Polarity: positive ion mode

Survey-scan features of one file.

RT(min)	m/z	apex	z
13.83	482.411	1.4e1	-
13.83	790.566	1.9e1	-
13.84	319.294	1.7e1	-
13.86	112.518	3.7e1	-
13.86	182.970	3.6e1	-
13.86	340.351	2.4e1	-
13.87	284.912	2.2e1	-
13.87	100.012	1.6e1	-
13.87	839.529	9.1e0	-
13.88	223.989	1.9e1	-
13.89	158.964	2.1e1	-
13.89	115.965	2.9e1	-
13.90	110.018	2.1e1	-
13.90	114.016	1.4e1	-
13.90	101.011	1.3e1	-
13.90	335.266	1.1e1	-
13.91	165.993	2.0e1	-
13.91	241.886	1.9e1	-
13.91	364.336	1.3e1	-
13.91	614.483	1.1e1	-
13.91	751.512	1.0e1	-
13.92	408.358	1.8e1	-
13.92	154.966	1.0e1	-
13.93	223.985	1.9e1	-
13.94	113.965	1.4e1	-
13.95	491.173	2.3e1	-
13.95	138.976	1.2e1	-
13.95	663.447	1.1e1	-
13.99	101.506	1.2e1	-
14.01	143.962	5.7e1	-
14.01	186.981	3.2e1	-
14.01	145.955	2.5e1	-
14.01	137.965	1.4e1	-
14.01	862.631	1.0e1	-
14.02	182.967	3.7e1	-
14.02	115.964	3.0e1	-
14.02	599.403	3.0e1	-
14.02	223.991	2.6e1	-
14.02	245.888	1.9e1	-
14.03	599.419	3.5e1	-
14.03	165.991	2.2e1	-
14.03	284.910	1.9e1	-
14.04	493.175	1.0e1	-
14.05	243.889	5.1e1	-
14.05	600.414	2.1e1	-
14.05	790.602	1.9e1	-
14.05	336.301	1.2e1	-
14.05	156.991	1.1e1	-
14.05	482.400	9.1e0	-
14.05	245.228	2.9e1	-
14.06	489.168	9.1e0	-
14.07	158.964	2.3e1	-
14.07	110.019	1.9e1	-
14.07	206.102	1.4e1	-
14.08	399.309	1.4e1	-
14.08	408.355	1.2e1	-
14.09	355.281	6.0e1	-
14.09	526.423	1.4e1	-
14.10	141.977	4.2e1	-
14.10	154.968	1.6e1	-
14.11	113.016	4.7e1	-
14.11	143.959	4.6e1	-
14.11	550.382	1.0e1	-
14.11	114.011	1.0e1	-
14.13	245.886	2.3e1	-
14.13	378.366	1.0e1	-
14.14	115.964	3.0e1	-
14.14	101.070	2.7e1	-
14.14	270.088	2.3e1	-
14.14	790.570	2.2e1	-
14.15	452.380	5.2e1	-
14.16	195.138	1.2e1	-
14.16	109.102	1.1e1	-
14.16	452.390	4.8e1	-
14.16	374.304	3.6e1	-
14.16	101.073	3.1e1	-
14.17	333.148	3.1e1	-
14.17	223.992	2.3e1	-
14.17	165.993	1.8e1	-
14.17	101.507	1.4e1	-
14.18	332.145	2.5e1	-
14.18	338.157	2.3e1	-
14.18	580.564	1.1e1	-
14.19	1046.606	1.7e1	-
14.20	145.954	2.3e1	-
14.20	614.487	1.6e1	-
14.21	658.515	2.0e1	-
14.21	524.509	9.5e0	-
14.21	138.979	9.1e0	-
14.21	311.262	6.1e1	-
14.21	768.364	1.9e1	-
14.21	100.010	1.9e1	-
14.22	273.084	3.5e1	-
14.22	1047.606	2.1e1	-
14.23	831.271	1.8e1	-
14.23	137.966	1.2e1	-
14.24	764.365	2.4e1	-
14.24	691.417	1.6e1	-
14.24	798.524	1.5e1	-
14.25	141.985	3.3e1	-
14.25	807.388	1.7e1	-
14.26	505.250	4.2e1	-
14.26	741.415	4.1e1	-
14.26	811.507	2.2e1	-
14.26	223.989	2.2e1	-
14.26	1096.153	1.9e1	-
14.27	806.368	4.2e1	-
14.27	815.371	3.8e1	-
14.27	626.320	3.5e1	-
14.27	667.384	2.8e1	-
14.27	513.398	2.5e1	-
14.27	765.387	2.5e1	-
14.27	489.359	2.0e1	-
14.27	144.985	1.2e1	-
14.27	695.471	1.1e1	-
14.27	743.505	5.4e1	-
14.27	767.381	5.2e1	1
14.27	806.388	3.7e1	-
14.27	867.298	3.4e1	-
14.27	625.828	2.8e1	-
14.27	738.421	2.5e1	-
14.27	808.372	1.9e1	-
14.27	505.348	1.7e1	-
14.27	812.527	1.3e1	-
14.27	1145.697	1.2e1	-
14.28	814.387	4.6e1	-
14.28	270.094	4.6e1	2
14.28	749.415	4.4e1	-
14.28	386.189	2.8e1	-
14.28	1095.154	2.2e1	-
14.29	385.693	6.0e1	-
14.29	561.337	1.7e1	2
14.29	353.257	1.6e1	-
14.29	158.960	1.5e1	-
14.29	381.250	1.3e1	-
14.30	539.182	5.4e1	-
14.30	625.327	4.6e1	-
14.30	115.963	2.4e1	-
14.30	849.295	1.2e1	-
14.31	649.403	3.2e1	-
14.31	141.959	1.9e1	-
14.31	434.242	1.5e1	-
14.32	355.284	5.1e1	-
14.32	583.409	1.8e1	-
14.32	165.989	1.7e1	-
14.32	254.081	1.5e1	-
14.32	395.252	1.1e1	-
14.32	573.389	5.6e1	1
14.32	597.392	3.2e1	-
14.32	540.197	2.4e1	-
14.32	156.995	1.1e1	-
14.33	385.700	3.1e1	-
14.33	631.408	1.8e1	-
14.34	673.425	4.3e1	-
14.34	182.964	3.1e1	-
14.34	354.278	1.0e1	-
14.35	140.996	4.1e1	-
14.35	313.272	3.8e1	-
14.35	186.981	3.6e1	-
14.35	575.397	1.5e1	-
14.36	578.198	1.2e1	-
14.36	113.960	1.1e1	-
14.36	834.625	1.1e1	-
14.37	141.984	4.4e1	-
14.37	466.422	2.2e1	-
14.38	466.414	2.0e1	-
14.38	110.023	1.6e1	-
14.38	290.609	1.9e1	-
14.39	101.508	9.7e0	-
14.40	271.096	4.0e1	-
14.40	142.992	1.9e1	-
14.40	965.531	1.4e1	-
14.40	153.963	1.1e1	-
14.41	243.887	3.8e1	-
14.41	145.958	2.1e1	-
14.41	165.988	1.5e1	-
14.42	186.976	3.4e1	-
14.42	443.333	1.8e1	-
14.42	117.959	1.6e1	-
14.43	483.275	2.9e1	-
14.43	338.346	1.8e1	-
14.43	568.568	1.2e1	-
14.43	687.127	9.1e0	-
14.43	302.978	2.4e1	-
14.43	101.073	2.1e1	-
14.43	241.885	1.9e1	-
14.44	537.179	1.8e1	-
14.45	540.198	3.4e1	-
14.45	443.326	1.3e1	-
14.46	494.464	1.1e1	-
14.47	536.188	1.5e1	-
14.47	578.201	1.4e1	-
14.47	117.961	1.2e1	-
14.48	271.092	3.4e1	-
14.48	101.069	2.0e1	-
14.48	965.549	1.8e1	-
14.49	113.017	3.5e1	-
14.49	245.885	2.6e1	-
14.49	182.967	3.4e1	-
14.49	337.278	2.1e1	-
